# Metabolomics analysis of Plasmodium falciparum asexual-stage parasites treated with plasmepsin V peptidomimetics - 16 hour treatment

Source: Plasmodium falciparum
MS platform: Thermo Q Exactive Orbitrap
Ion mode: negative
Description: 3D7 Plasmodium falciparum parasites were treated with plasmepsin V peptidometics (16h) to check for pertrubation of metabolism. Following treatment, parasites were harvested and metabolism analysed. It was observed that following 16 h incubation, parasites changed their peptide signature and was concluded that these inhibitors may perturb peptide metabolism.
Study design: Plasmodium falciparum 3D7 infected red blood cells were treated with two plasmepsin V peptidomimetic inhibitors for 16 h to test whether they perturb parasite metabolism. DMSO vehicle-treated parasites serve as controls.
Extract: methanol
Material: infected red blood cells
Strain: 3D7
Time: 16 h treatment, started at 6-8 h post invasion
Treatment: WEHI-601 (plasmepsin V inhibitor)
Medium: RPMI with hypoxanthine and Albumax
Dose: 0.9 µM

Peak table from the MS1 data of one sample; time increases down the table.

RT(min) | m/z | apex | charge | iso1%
5.98 | 325.904 | 7.5e4 | - | -
5.98 | 895.369 | 7.4e4 | - | -
5.98 | 633.797 | 4.9e4 | - | -
6.00 | 154.994 | 1.2e5 | - | -
6.00 | 873.381 | 1.0e5 | - | -
6.00 | 745.559 | 8.7e4 | - | -
6.00 | 758.776 | 8.1e4 | - | -
6.00 | 91.639 | 7.9e4 | - | -
6.01 | 122.958 | 8.9e4 | - | -
6.01 | 1089.639 | 7.7e4 | - | -
6.01 | 754.420 | 7.7e4 | - | -
6.01 | 864.732 | 7.7e4 | - | -
6.01 | 717.449 | 6.8e4 | - | -
6.01 | 652.820 | 6.5e4 | - | -
6.01 | 825.231 | 5.3e4 | - | -
6.01 | 1078.644 | 5.2e4 | - | -
6.03 | 146.980 | 1.2e5 | - | -
6.03 | 122.984 | 8.8e4 | - | -
6.03 | 630.835 | 5.8e4 | - | -
6.04 | 838.060 | 1.1e5 | - | -
6.04 | 780.758 | 5.4e4 | - | -
6.04 | 686.781 | 5.0e4 | - | -
6.06 | 959.671 | 1.2e5 | - | -
6.06 | 736.799 | 7.9e4 | - | -
6.06 | 122.977 | 7.8e4 | - | -
6.06 | 746.755 | 6.4e4 | - | -
6.06 | 800.508 | 5.7e4 | - | -
6.06 | 944.024 | 5.2e4 | - | -
6.09 | 789.406 | 1.1e5 | - | -
6.09 | 250.037 | 8.0e4 | - | -
6.09 | 354.053 | 5.1e4 | - | -
6.11 | 441.864 | 1.2e5 | - | -
6.11 | 100.979 | 8.0e4 | - | -
6.12 | 368.384 | 2.2e5 | - | -
6.12 | 760.755 | 1.4e5 | - | -
6.12 | 901.703 | 7.1e4 | - | -
6.14 | 176.976 | 2.5e5 | - | -
6.14 | 983.674 | 1.6e5 | - | -
6.14 | 508.837 | 7.8e4 | - | -
6.16 | 844.728 | 2.5e5 | - | -
